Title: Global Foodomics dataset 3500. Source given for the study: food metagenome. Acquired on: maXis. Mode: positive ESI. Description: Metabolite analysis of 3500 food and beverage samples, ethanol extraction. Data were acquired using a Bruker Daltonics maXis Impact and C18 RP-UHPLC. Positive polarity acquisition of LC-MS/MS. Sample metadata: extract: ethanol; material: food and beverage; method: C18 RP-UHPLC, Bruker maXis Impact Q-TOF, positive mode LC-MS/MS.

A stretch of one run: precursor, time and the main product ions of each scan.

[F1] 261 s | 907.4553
- very strong, > 70 %: 568.313, 907.453
- strong, 30–70 %: 542.332, 655.345
- medium, 10–30 %: 155.119, 183.114, 294.183, 379.271, 380.279, 407.265, 444.173, 483.219, 540.320, 543.336, 569.321, 637.334, 656.345, 708.375, 726.381, 889.438
- weak, ≤ 10 %: 136.076, 315.209, 570.263, 570.308, 696.370, 727.381, 808.389, 890.447

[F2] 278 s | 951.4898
- very strong, > 70 %: 294.182, 951.481
- strong, 30–70 %: 568.316
- medium, 10–30 %: 183.113, 247.143, 263.103, 275.142, 283.132, 295.181, 315.212, 341.185, 358.209, 379.272, 407.268, 542.337, 569.319, 658.309, 669.360, 670.358, 769.384
- weak, ≤ 10 %: 203.104, 223.143, 376.187, 384.176, 386.189, 497.271, 543.329, 934.474

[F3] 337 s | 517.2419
- very strong, > 70 %: 257.212
- medium, 10–30 %: 155.010, 258.215
- weak, ≤ 10 %: 98.985, 109.100, 183.174

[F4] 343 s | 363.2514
- very strong, > 70 %: 193.120
- medium, 10–30 %: 211.132, 227.096, 245.106
- weak, ≤ 10 %: 133.066, 135.117, 153.128, 189.045, 194.123, 195.090, 209.084, 246.112

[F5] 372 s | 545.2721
- very strong, > 70 %: 285.243
- medium, 10–30 %: 155.009, 286.246
- weak, ≤ 10 %: 173.028, 211.205

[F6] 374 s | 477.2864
- very strong, > 70 %: 135.080, 209.118
- strong, 30–70 %: 173.097
- medium, 10–30 %: 136.082, 210.120
- weak, ≤ 10 %: 107.050, 161.096

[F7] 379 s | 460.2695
- very strong, > 70 %: 119.086
- strong, 30–70 %: 135.081
- medium, 10–30 %: 120.089, 129.053, 133.065
- weak, ≤ 10 %: 107.087, 117.069, 136.084, 281.139, 299.264

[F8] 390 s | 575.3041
- very strong, > 70 %: 413.252, 575.304
- medium, 10–30 %: 185.042, 203.053, 414.254
- weak, ≤ 10 %: 296.140, 305.143, 410.241, 410.745, 415.261, 471.229

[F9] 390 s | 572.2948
- very strong, > 70 %: 413.251
- medium, 10–30 %: 127.038, 145.049, 185.042, 203.053, 211.206, 355.247, 373.260, 410.243, 414.254
- weak, ≤ 10 %: 85.028, 97.028, 99.044, 109.029, 212.210, 229.216, 261.029, 279.040, 296.138, 305.143, 337.106, 341.201, 356.251, 374.261, 395.238, 410.745, 419.249, 491.271

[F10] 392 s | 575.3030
- very strong, > 70 %: 413.252, 575.305
- strong, 30–70 %: 203.053, 395.241
- medium, 10–30 %: 414.256
- weak, ≤ 10 %: 185.044, 204.054, 211.205, 296.138, 303.175, 337.104, 396.243, 401.735, 410.242, 429.218

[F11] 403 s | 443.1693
- very strong, > 70 %: 443.168
- medium, 10–30 %: 135.079
- weak, ≤ 10 %: 335.132, 373.229

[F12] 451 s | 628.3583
- very strong, > 70 %: 469.314
- strong, 30–70 %: 267.268
- medium, 10–30 %: 203.051, 268.275, 429.322, 451.302, 470.318
- weak, ≤ 10 %: 95.084, 97.029, 123.117, 127.037, 137.130, 359.243, 363.285, 383.251, 401.257, 466.811, 467.277, 485.285, 547.335, 547.824

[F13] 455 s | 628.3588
- very strong, > 70 %: 267.268, 469.315
- strong, 30–70 %: 127.038, 185.042, 429.319
- medium, 10–30 %: 145.049, 268.271, 466.304, 470.317
- weak, ≤ 10 %: 95.085, 109.100, 123.114, 137.132, 203.049, 207.020, 324.176, 383.241, 411.311, 430.325, 438.769, 469.237

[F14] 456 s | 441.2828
- very strong, > 70 %: 441.283
- medium, 10–30 %: 340.296, 345.237, 355.217
- weak, ≤ 10 %: 98.978, 155.008, 158.997, 177.006, 313.208, 331.214, 373.226, 438.781

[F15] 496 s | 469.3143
- very strong, > 70 %: 469.314
- strong, 30–70 %: 466.536
- medium, 10–30 %: 467.540
- weak, ≤ 10 %: 261.155, 466.307, 466.459, 467.330

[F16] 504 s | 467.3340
- very strong, > 70 %: 467.334
- weak, ≤ 10 %: 242.284

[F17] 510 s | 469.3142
- very strong, > 70 %: 466.536
- strong, 30–70 %: 467.537
- medium, 10–30 %: 469.312
- weak, ≤ 10 %: 242.284, 467.333

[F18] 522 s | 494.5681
- very strong, > 70 %: 494.566
- weak, ≤ 10 %: 339.224, 379.289, 492.558

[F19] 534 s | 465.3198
- very strong, > 70 %: 465.320
- medium, 10–30 %: 395.277
- weak, ≤ 10 %: 186.952, 242.288

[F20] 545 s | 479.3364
- very strong, > 70 %: 479.336

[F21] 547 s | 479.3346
- very strong, > 70 %: 479.334
- medium, 10–30 %: 405.218

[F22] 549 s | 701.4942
- very strong, > 70 %: 373.234
- medium, 10–30 %: 374.237, 601.521
- weak, ≤ 10 %: 183.036, 263.237, 301.210, 339.297, 573.487, 575.504, 577.513, 602.529

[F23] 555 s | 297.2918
- very strong, > 70 %: 256.264
- medium, 10–30 %: 257.268
- weak, ≤ 10 %: 84.081, 102.090, 238.253

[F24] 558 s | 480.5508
- very strong, > 70 %: 480.551
- weak, ≤ 10 %: 256.302

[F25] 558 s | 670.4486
- very strong, > 70 %: 670.452
- medium, 10–30 %: 575.507, 576.495
- weak, ≤ 10 %: 184.072, 389.247

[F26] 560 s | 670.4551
- very strong, > 70 %: 670.455
- medium, 10–30 %: 575.502
- weak, ≤ 10 %: 147.116, 184.075, 313.274, 447.295, 576.499, 667.391

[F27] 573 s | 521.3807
- very strong, > 70 %: 521.382
- medium, 10–30 %: 321.241
- weak, ≤ 10 %: 311.293, 322.245, 518.568, 519.368

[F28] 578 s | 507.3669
- very strong, > 70 %: 507.370
- medium, 10–30 %: 324.324

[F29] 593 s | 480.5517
- very strong, > 70 %: 480.551
- weak, ≤ 10 %: 169.159

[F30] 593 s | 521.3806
- very strong, > 70 %: 521.379
- strong, 30–70 %: 451.342, 481.287
- medium, 10–30 %: 270.320, 347.172, 379.284, 381.326, 452.345, 519.579
- weak, ≤ 10 %: 257.205, 265.177, 518.558

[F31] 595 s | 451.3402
- very strong, > 70 %: 451.340
- weak, ≤ 10 %: 85.102, 229.180, 257.212, 303.189, 449.331

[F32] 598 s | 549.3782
- very strong, > 70 %: 549.385
- medium, 10–30 %: 349.202, 411.312, 433.297, 547.393
- weak, ≤ 10 %: 95.087, 109.101, 167.068, 183.174, 195.099, 299.310, 327.216, 355.282, 434.297

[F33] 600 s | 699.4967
- very strong, > 70 %: 184.074
- strong, 30–70 %: 573.489
- medium, 10–30 %: 574.488, 575.499
- weak, ≤ 10 %: 123.116, 183.040, 185.077, 261.221, 313.275, 576.512, 577.517, 599.501, 600.504, 601.519

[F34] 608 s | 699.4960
- very strong, > 70 %: 573.489
- strong, 30–70 %: 184.073, 574.493, 575.506
- medium, 10–30 %: 261.220, 313.272, 576.504, 577.515, 599.505, 600.508, 601.520, 602.521
- weak, ≤ 10 %: 91.053, 95.088, 109.102, 123.115, 135.115, 149.131, 161.133, 183.043, 185.078, 201.055, 239.236, 262.226, 262.252, 263.236, 335.258, 337.276

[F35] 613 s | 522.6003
- very strong, > 70 %: 522.599
- medium, 10–30 %: 520.578

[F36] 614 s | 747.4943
- very strong, > 70 %: 148.998, 747.492
- strong, 30–70 %: 184.073, 621.486, 622.491
- medium, 10–30 %: 167.008, 599.500, 600.509, 601.516, 603.537
- weak, ≤ 10 %: 95.086, 109.101, 135.116, 137.136, 265.255, 308.295, 309.296, 339.295, 465.243, 467.251, 602.519, 604.533, 619.461, 623.500, 624.506, 639.498, 744.471, 745.479

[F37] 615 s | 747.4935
- very strong, > 70 %: 148.998, 621.487, 747.493
- strong, 30–70 %: 184.076, 622.493
- medium, 10–30 %: 167.007, 308.298, 467.258, 599.500, 600.514, 601.516, 603.536, 604.542, 623.495, 744.461, 745.477
- weak, ≤ 10 %: 95.084, 184.051, 185.080, 339.287, 621.411, 625.510

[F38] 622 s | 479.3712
- very strong, > 70 %: 479.371

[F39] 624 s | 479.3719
- very strong, > 70 %: 479.371
- weak, ≤ 10 %: 257.212

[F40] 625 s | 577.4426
- very strong, > 70 %: 577.444
- medium, 10–30 %: 321.240
- weak, ≤ 10 %: 118.087, 257.205, 258.207, 282.285, 322.242, 324.287, 377.266, 383.317, 521.463, 574.493, 575.434, 575.498

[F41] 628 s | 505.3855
- very strong, > 70 %: 505.384
- weak, ≤ 10 %: 349.148

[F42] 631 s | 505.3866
- very strong, > 70 %: 505.385
- weak, ≤ 10 %: 201.151, 339.289

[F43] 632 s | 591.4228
- very strong, > 70 %: 591.422
- medium, 10–30 %: 391.248, 419.279
- weak, ≤ 10 %: 127.113, 181.086, 209.116, 383.309, 392.254, 393.257, 397.303, 411.356, 421.299, 433.332, 447.306, 449.322, 531.401, 588.547, 589.404

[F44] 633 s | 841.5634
- very strong, > 70 %: 841.564
- medium, 10–30 %: 441.285
- weak, ≤ 10 %: 117.091, 167.031, 175.132, 184.075, 239.241, 331.212, 413.258, 423.269, 442.286, 447.303, 469.318, 505.341, 505.397, 531.409, 563.373, 577.523, 621.419, 679.467

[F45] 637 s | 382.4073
- very strong, > 70 %: 382.405
- medium, 10–30 %: 144.140
- weak, ≤ 10 %: 158.152, 328.322

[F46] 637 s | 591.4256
- very strong, > 70 %: 591.425
- strong, 30–70 %: 313.276
- medium, 10–30 %: 209.117, 337.272, 391.243, 447.310
- weak, ≤ 10 %: 95.086, 181.084, 183.173, 237.145, 263.241, 355.281, 383.317, 411.356, 419.283

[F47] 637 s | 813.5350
- very strong, > 70 %: 813.533
- medium, 10–30 %: 395.242, 413.252, 423.273, 441.285
- weak, ≤ 10 %: 184.072, 367.214, 373.263, 385.219, 386.231, 396.246, 414.259, 417.250, 424.273, 442.286, 451.305, 452.306, 469.312, 470.317, 652.488, 686.607, 687.605, 689.652, 707.466

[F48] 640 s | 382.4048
- very strong, > 70 %: 382.407
- medium, 10–30 %: 130.122

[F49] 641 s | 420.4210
- very strong, > 70 %: 420.421
- medium, 10–30 %: 217.124, 336.328, 362.383, 364.360
- weak, ≤ 10 %: 84.043, 100.073, 107.082, 109.102, 135.116, 168.140, 189.090, 216.116, 255.136, 334.352, 337.334, 338.315, 348.359, 352.360, 365.362, 407.300

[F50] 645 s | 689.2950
- very strong, > 70 %: 521.382
- strong, 30–70 %: 522.385
- medium, 10–30 %: 355.287
- weak, ≤ 10 %: 195.088, 327.252, 349.233, 377.268, 378.272, 523.390

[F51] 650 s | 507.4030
- very strong, > 70 %: 507.402
- weak, ≤ 10 %: 505.325
